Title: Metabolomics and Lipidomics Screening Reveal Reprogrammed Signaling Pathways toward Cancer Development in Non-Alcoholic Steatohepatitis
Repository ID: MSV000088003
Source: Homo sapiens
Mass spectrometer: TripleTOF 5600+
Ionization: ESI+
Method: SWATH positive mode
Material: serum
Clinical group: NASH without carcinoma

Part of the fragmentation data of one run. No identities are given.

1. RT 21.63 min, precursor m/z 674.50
"184.074","18"; "267.123","35"; "323.186","53"; "324.190","14"; "365.187","19"; "381.163","46"
"415.176","31"; "433.188","32"; "471.236","36"; "489.250","50"; "490.252","15"; "527.305","48"
"528.310","16"; "545.313","100"; "546.318","39"; "583.365","15"; "601.376","54"; "602.381","20"
"639.427","12"; "651.464","19"; "657.439","37"; "658.444","30"; "659.457","15"; "661.408","12"
"663.450","46"; "664.454","29"; "665.433","19"; "666.447","13"

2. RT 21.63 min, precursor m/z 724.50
"184.074","100"; "185.078","11"; "381.158","8"; "590.361","4"; "666.481","5"; "682.459","9"
"683.465","3"; "684.474","3"; "692.512","3"; "701.414","5"; "701.561","6"; "702.553","6"
"703.580","46"; "704.585","28"; "705.595","15"; "706.560","7"; "707.389","5"; "707.537","8"
"708.389","3"; "708.482","3"; "711.549","4"; "715.545","4"; "717.450","3"; "717.601","7"
"718.574","9"; "719.577","8"; "720.579","4"; "722.538","5"

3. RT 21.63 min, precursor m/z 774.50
"162.957","5"; "184.074","54"; "185.078","10"; "708.479","7"; "735.444","5"; "739.473","11"
"740.471","6"; "751.578","13"; "752.583","8"; "753.579","7"; "754.535","8"; "755.535","6"
"756.558","39"; "757.563","22"; "758.572","22"; "759.580","14"; "760.589","100"; "761.593","54"
"762.597","17"; "763.594","5"; "764.542","5"; "766.544","7"; "767.552","33"; "768.569","31"
"769.566","25"; "770.563","18"; "771.555","10"; "772.570","12"

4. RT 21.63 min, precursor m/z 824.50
"162.957","3"; "184.074","27"; "185.079","4"; "761.455","6"; "762.460","3"; "765.479","5"
"785.457","13"; "786.460","8"; "787.463","4"; "789.483","4"; "800.548","7"; "801.545","5"
"802.537","7"; "804.555","12"; "805.564","9"; "806.571","100"; "807.575","59"; "808.578","31"
"809.587","10"; "810.600","32"; "811.612","19"; "812.612","13"; "813.615","6"; "818.506","12"
"819.521","7"; "820.528","38"; "821.533","20"; "822.540","19"

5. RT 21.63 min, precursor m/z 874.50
"590.354","17"; "599.501","61"; "600.505","29"; "625.517","15"; "791.499","18"; "798.538","20"
"806.567","15"; "822.544","15"; "850.561","100"; "851.569","76"; "852.571","40"; "853.539","18"
"854.547","26"; "856.550","35"; "857.578","31"; "858.589","26"; "859.548","35"; "860.532","47"
"861.523","41"; "862.494","15"; "863.533","21"; "864.540","30"; "866.510","22"; "867.517","16"
"868.516","32"; "870.538","44"; "871.542","44"; "872.547","60"

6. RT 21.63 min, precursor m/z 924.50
"590.359","76"; "625.521","85"; "626.533","45"; "627.533","100"; "628.539","40"; "798.550","46"
"828.538","27"; "844.519","96"; "845.533","50"; "846.536","28"; "885.550","34"; "901.510","51"
"902.492","95"; "903.505","72"; "904.506","73"; "907.265","32"; "907.533","73"; "908.550","32"
"909.544","90"; "910.556","56"; "912.553","27"; "914.469","28"; "918.476","29"; "919.466","60"
"920.469","54"; "921.477","49"; "922.515","43"; "924.501","67"

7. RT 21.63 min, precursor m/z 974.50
"541.212","30"; "590.347","45"; "591.380","29"; "592.370","24"; "767.556","33"; "798.528","31"
"820.538","41"; "844.533","58"; "845.539","46"; "951.530","34"; "952.420","44"; "953.437","24"
"955.844","28"; "956.473","26"; "957.477","35"; "958.629","37"; "959.195","24"; "959.460","28"
"959.585","31"; "960.169","26"; "960.421","28"; "961.453","100"; "962.461","92"; "963.470","97"
"964.476","40"; "965.499","27"; "968.495","33"; "971.543","25"

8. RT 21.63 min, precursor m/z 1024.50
"590.361","94"; "591.369","61"; "741.514","78"; "767.547","43"; "796.561","45"; "798.546","81"
"820.545","100"; "844.535","76"; "845.534","89"; "935.456","57"; "937.450","49"; "1000.692","43"
"1001.603","77"; "1003.221","47"; "1004.414","63"; "1006.533","39"; "1007.476","51"; "1008.532","39"
"1009.404","65"; "1011.587","55"; "1012.809","41"; "1014.372","39"; "1019.426","58"; "1020.426","42"
"1021.414","40"; "1021.487","40"; "1022.430","48"; "1022.769","52"

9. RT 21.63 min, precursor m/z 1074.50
"590.351","88"; "767.547","98"; "782.555","42"; "798.522","100"; "799.555","38"; "820.504","82"
"821.533","41"; "844.527","93"; "845.544","79"; "856.534","48"; "919.474","54"; "935.446","58"
"1052.588","53"; "1052.790","44"; "1053.790","38"; "1054.378","44"; "1062.835","69"; "1063.776","40"
"1064.716","66"; "1066.546","49"; "1067.587","49"; "1067.650","49"; "1067.738","44"; "1069.341","62"
"1069.380","62"; "1070.326","49"; "1070.828","47"; "1072.848","40"

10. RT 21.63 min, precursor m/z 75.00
"51.019","2"; "53.001","13"; "53.039","5"; "55.055","3"; "56.047","2"; "57.066","4"
"58.029","2"; "58.894","6"; "59.048","100"; "60.049","10"; "61.030","9"; "65.037","6"
"69.043","11"; "71.063","3"; "72.079","6"

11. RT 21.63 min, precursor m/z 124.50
"55.052","13"; "58.064","67"; "59.049","100"; "59.071","14"; "60.046","10"; "61.028","8"
"65.038","34"; "69.040","8"; "70.064","10"; "72.080","20"; "73.064","21"; "77.037","16"
"79.052","9"; "81.067","8"; "91.053","11"; "93.054","17"; "107.071","14"; "108.080","17"
"109.009","17"; "114.090","15"; "115.054","12"; "118.086","83"; "119.032","9"; "119.086","7"
"120.079","8"; "121.032","28"; "121.087","13"; "122.095","26"

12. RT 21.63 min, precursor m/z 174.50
"57.069","6"; "65.038","7"; "91.054","6"; "93.068","7"; "102.090","14"; "107.053","7"
"107.075","6"; "112.892","7"; "117.063","7"; "118.085","8"; "120.084","6"; "130.066","6"
"133.061","7"; "135.046","10"; "135.098","6"; "149.023","30"; "152.144","7"; "153.090","6"
"158.094","10"; "158.154","100"; "159.158","11"; "161.111","5"; "162.112","7"; "163.036","5"
"163.123","5"; "170.093","8"; "171.152","6"; "172.111","7"

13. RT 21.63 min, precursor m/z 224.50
"57.071","13"; "73.066","15"; "77.039","10"; "93.071","9"; "95.087","11"; "107.089","11"
"112.897","13"; "119.086","11"; "121.031","13"; "133.101","13"; "135.118","15"; "141.003","10"
"142.079","11"; "149.025","100"; "159.067","23"; "172.116","9"; "173.085","12"; "177.057","19"
"181.109","10"; "203.149","16"; "205.161","52"; "206.162","10"; "207.162","14"; "214.091","12"
"217.111","17"; "219.176","12"; "220.189","35"; "221.116","10"

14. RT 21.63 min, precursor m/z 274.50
"57.070","3"; "121.030","3"; "149.024","100"; "150.027","10"; "205.085","6"; "256.298","8"
"270.279","6"

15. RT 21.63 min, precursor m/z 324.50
"57.070","12"; "81.069","12"; "95.086","14"; "107.081","14"; "112.895","14"; "119.086","11"
"121.102","11"; "133.098","12"; "135.117","10"; "147.077","16"; "151.097","14"; "221.155","16"
"235.165","9"; "239.238","12"; "249.187","10"; "263.219","10"; "269.229","12"; "279.230","15"
"287.237","17"; "303.230","10"; "304.299","16"; "305.248","100"; "306.252","21"; "311.260","17"
"312.362","85"; "313.275","60"; "313.363","17"; "322.276","10"

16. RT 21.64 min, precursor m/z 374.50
"86.097","32"; "89.061","15"; "112.894","14"; "132.102","79"; "133.090","19"; "149.023","62"
"151.097","14"; "167.035","13"; "195.123","34"; "311.297","13"; "333.300","13"; "338.342","43"
"339.342","19"; "348.325","21"; "353.271","26"; "355.070","12"; "355.284","15"; "362.270","35"
"363.293","34"; "364.309","16"; "365.189","100"; "366.192","18"; "368.314","19"; "368.390","28"
"369.348","13"; "370.360","22"; "371.253","16"; "371.320","15"

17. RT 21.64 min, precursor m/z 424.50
"85.029","7"; "129.019","15"; "133.089","15"; "139.005","8"; "149.025","9"; "157.017","9"
"182.085","10"; "185.081","22"; "239.151","17"; "241.158","7"; "257.227","7"; "259.160","9"
"273.099","7"; "329.163","8"; "381.319","51"; "382.323","22"; "397.310","8"; "399.333","7"
"403.297","9"; "407.339","8"; "411.314","18"; "415.297","18"; "416.317","30"; "417.339","100"
"418.341","38"; "419.347","12"; "421.352","38"; "422.361","14"

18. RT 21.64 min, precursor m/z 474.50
"112.896","19"; "133.088","17"; "283.179","29"; "341.020","30"; "411.314","45"; "419.360","19"
"426.344","17"; "429.092","25"; "429.328","100"; "430.331","25"; "431.339","16"; "445.121","31"
"451.353","22"; "454.274","18"; "454.389","20"; "455.303","17"; "459.310","66"; "460.322","16"
"461.321","16"; "463.356","21"; "465.306","24"; "465.379","66"; "466.317","20"; "466.382","19"
"469.316","86"; "470.246","16"; "470.326","23"; "471.241","24"

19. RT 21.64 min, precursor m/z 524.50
"147.067","25"; "149.061","60"; "167.072","31"; "184.075","76"; "281.056","92"; "282.056","20"
"327.203","25"; "415.040","22"; "419.358","78"; "420.359","21"; "475.420","100"; "476.417","39"
"487.282","16"; "503.111","31"; "503.330","85"; "504.342","29"; "505.110","17"; "505.330","34"
"506.360","41"; "508.374","20"; "508.582","23"; "509.410","33"; "509.593","20"; "510.388","35"
"519.156","37"; "520.336","25"; "522.362","30"; "522.599","41"

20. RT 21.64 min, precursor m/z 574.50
"104.108","12"; "184.073","30"; "185.077","3"; "515.311","9"; "516.314","3"; "531.286","12"
"532.287","3"; "534.396","12"; "535.394","4"; "550.629","15"; "551.372","4"; "551.634","6"
"552.403","100"; "553.406","48"; "554.409","12"; "555.409","3"; "562.329","10"; "563.332","3"
"564.341","2"; "569.431","11"; "570.450","7"; "571.447","3"

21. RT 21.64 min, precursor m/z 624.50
"184.074","24"; "221.085","17"; "281.051","17"; "355.068","79"; "356.069","27"; "357.070","23"
"499.242","22"; "574.385","18"; "600.501","21"; "601.442","16"; "603.531","16"; "605.416","19"
"606.443","81"; "607.455","35"; "609.468","27"; "610.183","100"; "611.184","61"; "611.364","46"
"612.178","55"; "612.374","20"; "613.182","17"; "613.488","17"; "614.485","38"; "616.463","15"
"617.448","17"; "619.397","18"; "621.399","19"; "622.415","17"

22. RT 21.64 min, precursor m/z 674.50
"184.076","18"; "267.125","31"; "323.189","50"; "365.188","24"; "381.164","41"; "415.177","27"
"433.189","34"; "471.242","27"; "489.251","49"; "490.261","13"; "527.306","59"; "528.307","24"
"545.315","100"; "546.318","39"; "551.334","13"; "583.366","14"; "601.374","49"; "602.379","18"
"607.406","14"; "651.454","19"; "652.468","13"; "657.432","37"; "658.446","31"; "659.396","19"
"662.413","12"; "663.449","45"; "664.463","24"; "665.441","16"

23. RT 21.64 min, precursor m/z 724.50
"184.074","100"; "185.076","10"; "381.157","7"; "590.365","5"; "682.455","8"; "683.484","4"
"684.478","2"; "701.416","5"; "701.549","3"; "702.409","3"; "702.539","6"; "703.574","48"
"704.579","26"; "705.592","16"; "706.541","13"; "707.378","4"; "707.527","8"; "708.535","3"
"709.411","3"; "710.486","2"; "716.570","3"; "717.426","3"; "717.600","6"; "718.572","6"
"719.572","6"; "720.556","2"; "721.529","8"; "722.527","4"

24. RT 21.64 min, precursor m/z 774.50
"162.957","5"; "184.074","52"; "185.078","9"; "708.469","7"; "735.438","5"; "739.470","12"
"740.465","6"; "751.574","14"; "752.571","9"; "753.583","8"; "754.525","7"; "755.537","6"
"756.555","38"; "757.558","20"; "758.569","23"; "759.580","13"; "760.586","100"; "761.590","55"
"762.590","16"; "763.594","6"; "764.564","6"; "766.539","7"; "767.546","37"; "768.557","32"
"769.565","23"; "770.557","19"; "771.548","11"; "772.562","13"

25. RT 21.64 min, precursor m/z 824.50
"162.956","4"; "184.073","26"; "185.077","4"; "761.451","6"; "762.456","4"; "765.477","4"
"769.479","4"; "785.454","12"; "786.459","7"; "787.450","4"; "800.550","8"; "801.543","6"
"802.526","5"; "804.550","14"; "805.552","9"; "806.567","100"; "807.571","59"; "808.575","30"
"809.585","10"; "810.597","32"; "811.607","18"; "812.610","13"; "813.624","5"; "818.512","11"
"819.513","8"; "820.524","40"; "821.529","20"; "822.535","18"

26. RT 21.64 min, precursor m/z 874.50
"590.366","18"; "599.509","76"; "600.509","32"; "601.524","17"; "603.537","17"; "627.538","19"
"791.507","16"; "798.543","16"; "806.578","20"; "820.530","14"; "850.570","100"; "851.569","61"
"852.572","38"; "853.579","15"; "854.555","29"; "855.577","14"; "856.565","39"; "857.560","21"
"858.577","31"; "859.538","20"; "860.524","44"; "861.543","22"; "866.542","19"; "868.516","52"
"869.538","21"; "870.539","63"; "871.545","27"; "872.559","71"

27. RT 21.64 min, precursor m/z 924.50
"590.363","51"; "625.519","100"; "626.529","26"; "627.535","87"; "628.539","32"; "767.560","24"
"798.532","29"; "844.529","66"; "845.530","37"; "846.527","31"; "901.534","33"; "902.509","73"
"903.497","54"; "904.492","42"; "905.491","25"; "906.503","41"; "907.521","54"; "908.532","48"
"909.559","42"; "910.536","28"; "911.500","37"; "913.608","25"; "915.438","23"; "918.452","37"
"919.465","48"; "920.486","45"; "921.489","39"; "924.513","53"

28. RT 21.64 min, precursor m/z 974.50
"544.193","25"; "590.348","54"; "767.568","30"; "770.503","26"; "794.522","29"; "798.530","33"
"820.529","42"; "824.570","37"; "844.518","100"; "845.530","44"; "846.530","32"; "950.570","35"
"951.541","42"; "951.639","27"; "952.626","37"; "955.465","50"; "956.202","27"; "957.604","53"
"958.136","41"; "960.719","28"; "961.455","79"; "962.464","61"; "963.481","70"; "964.483","72"
"965.472","50"; "966.496","66"; "970.360","39"; "971.439","26"

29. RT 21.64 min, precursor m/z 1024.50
"485.283","45"; "590.363","79"; "695.402","69"; "741.527","64"; "767.542","51"; "798.539","88"
"821.529","51"; "844.536","100"; "845.533","88"; "846.532","92"; "961.467","47"; "966.478","49"
"1000.757","46"; "1001.112","61"; "1001.642","50"; "1006.387","55"; "1008.675","43"; "1010.401","55"
"1011.399","46"; "1012.372","46"; "1013.568","44"; "1013.678","65"; "1014.771","48"; "1018.365","53"
"1020.434","94"; "1021.365","44"; "1021.431","71"; "1022.502","61"

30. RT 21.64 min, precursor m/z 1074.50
"562.330","53"; "590.357","97"; "741.527","58"; "767.556","41"; "768.542","43"; "769.561","46"
"794.502","44"; "798.545","100"; "800.546","51"; "820.512","41"; "828.563","37"; "844.526","66"
"845.523","73"; "850.598","45"; "1051.294","38"; "1052.360","58"; "1052.575","58"; "1055.607","54"
"1056.656","40"; "1066.508","44"; "1067.355","63"; "1067.634","57"; "1068.661","53"; "1069.643","36"
"1070.758","65"; "1070.835","34"; "1071.344","38"; "1072.304","46"
